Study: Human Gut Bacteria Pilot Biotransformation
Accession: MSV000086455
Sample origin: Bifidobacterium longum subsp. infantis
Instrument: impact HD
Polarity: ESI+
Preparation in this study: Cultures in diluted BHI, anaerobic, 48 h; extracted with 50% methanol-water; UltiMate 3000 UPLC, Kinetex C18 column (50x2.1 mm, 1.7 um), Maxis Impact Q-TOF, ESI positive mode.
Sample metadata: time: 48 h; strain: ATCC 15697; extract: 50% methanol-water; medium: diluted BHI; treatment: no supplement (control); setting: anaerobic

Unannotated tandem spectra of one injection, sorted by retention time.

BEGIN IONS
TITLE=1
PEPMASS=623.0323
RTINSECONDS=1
289.9240 5
331.9387 6
351.9468 7
353.9429 4
393.9596 16
413.9683 9
415.9624 12
455.9815 14
457.9749 6
475.9876 19
477.9839 31
540.0029 82
541.0044 9
558.0156 29
623.0311 100
END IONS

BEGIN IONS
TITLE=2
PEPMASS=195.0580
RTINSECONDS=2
68.9043 2
70.8998 8
72.8797 9
88.9159 3
90.8961 23
100.8951 6
108.9112 4
108.9936 4
109.9423 3
110.0246 30
111.0246 3
111.9384 12
114.9029 3
122.9993 10
129.9514 2
130.9214 5
132.9169 65
138.0263 100
139.0308 10
140.9184 3
142.9145 23
148.9352 14
150.9308 78
154.0389 2
155.9384 10
168.9465 7
173.9513 4
195.0576 29
END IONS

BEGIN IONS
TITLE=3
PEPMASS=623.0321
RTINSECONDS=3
289.9253 4
291.9205 3
331.9398 7
351.9472 6
393.9594 14
395.9575 4
413.9679 9
415.9627 11
455.9804 15
457.9790 4
475.9861 15
477.9828 31
540.0027 76
541.0060 10
558.0138 26
559.0142 4
623.0320 100
END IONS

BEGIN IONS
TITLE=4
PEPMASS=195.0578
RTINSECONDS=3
70.8995 7
72.8800 14
83.0082 3
88.9158 3
90.8957 19
98.9247 2
100.8952 4
108.9107 4
108.9942 2
110.0247 20
111.9377 6
122.9987 19
129.9527 4
130.9205 5
132.9171 74
138.0257 100
139.0298 7
140.9191 4
142.9147 20
148.9337 7
150.9317 81
151.9359 4
155.9376 13
168.9455 9
173.9513 10
195.0578 31
END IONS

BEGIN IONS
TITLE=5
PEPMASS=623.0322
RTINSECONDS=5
289.9243 6
331.9383 10
351.9470 6
353.9420 5
393.9604 19
413.9676 10
415.9632 13
455.9800 15
457.9761 5
475.9881 19
477.9824 32
478.9820 4
540.0026 88
541.0060 11
558.0148 34
623.0322 100
END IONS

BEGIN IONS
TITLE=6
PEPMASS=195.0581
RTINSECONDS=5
70.8997 5
72.8793 17
83.0068 5
88.9148 5
90.8965 19
100.8953 7
108.9114 4
110.0250 18
111.9376 9
122.9989 16
129.9527 3
130.9202 8
132.9171 82
138.0264 100
139.0287 3
140.9208 3
142.9152 16
148.9362 7
150.9309 86
151.9309 3
155.9382 8
166.9494 3
168.9435 6
173.9491 4
195.0577 31
END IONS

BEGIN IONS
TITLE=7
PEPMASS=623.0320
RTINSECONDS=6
289.9225 4
291.9208 4
331.9395 9
333.9356 4
351.9469 7
353.9453 4
393.9604 18
411.9711 4
413.9671 12
415.9623 12
455.9806 16
457.9765 7
475.9885 19
477.9831 31
478.9866 4
540.0025 89
541.0039 9
558.0151 30
623.0323 100
END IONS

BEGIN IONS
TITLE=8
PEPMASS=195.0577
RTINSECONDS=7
70.9002 12
72.8802 14
83.0065 9
88.9170 6
90.8961 23
100.8940 5
108.9116 4
110.0251 28
111.9373 8
122.9989 18
129.9519 3
130.9215 7
132.9167 62
133.9222 2
138.0257 100
139.0292 8
142.9142 22
148.9365 9
150.9317 73
154.0368 2
155.9371 8
168.9459 7
173.9528 8
195.0573 30
END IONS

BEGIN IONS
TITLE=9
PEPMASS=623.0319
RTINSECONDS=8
289.9231 4
331.9370 9
351.9471 7
353.9434 6
393.9592 17
413.9681 11
415.9632 10
455.9814 16
457.9750 5
475.9882 19
477.9829 31
478.9842 4
540.0027 90
541.0073 9
558.0135 31
623.0324 100
END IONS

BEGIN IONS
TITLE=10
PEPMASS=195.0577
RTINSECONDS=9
70.8998 13
72.8796 12
83.0059 10
88.9162 8
90.8964 20
100.8939 6
108.9116 5
108.9935 5
110.0241 25
111.0082 2
111.0288 3
111.9393 9
114.9008 2
122.9989 11
129.9517 4
130.9210 5
132.9171 79
133.9187 3
138.0260 100
139.0284 7
142.9145 17
148.9354 7
150.9317 77
155.9380 8
166.9479 2
168.9442 10
173.9525 3
195.0576 31
END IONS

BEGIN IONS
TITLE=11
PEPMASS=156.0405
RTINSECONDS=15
70.0054 6
72.8795 8
78.9662 44
80.9906 12
81.9971 20
83.0065 32
84.0124 4
92.9941 35
95.0101 11
98.9247 6
100.8942 3
110.0252 100
111.0286 4
116.9422 4
END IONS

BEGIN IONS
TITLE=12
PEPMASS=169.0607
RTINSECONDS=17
78.9664 14
90.0033 25
90.9440 10
94.9583 16
95.0097 6
98.9617 9
99.9523 23
100.9559 32
101.9505 28
102.9529 11
107.9694 100
108.9686 38
109.9643 22
110.9582 11
111.9652 8
116.9770 23
118.9731 11
134.0203 7
137.9760 17
151.9588 10
END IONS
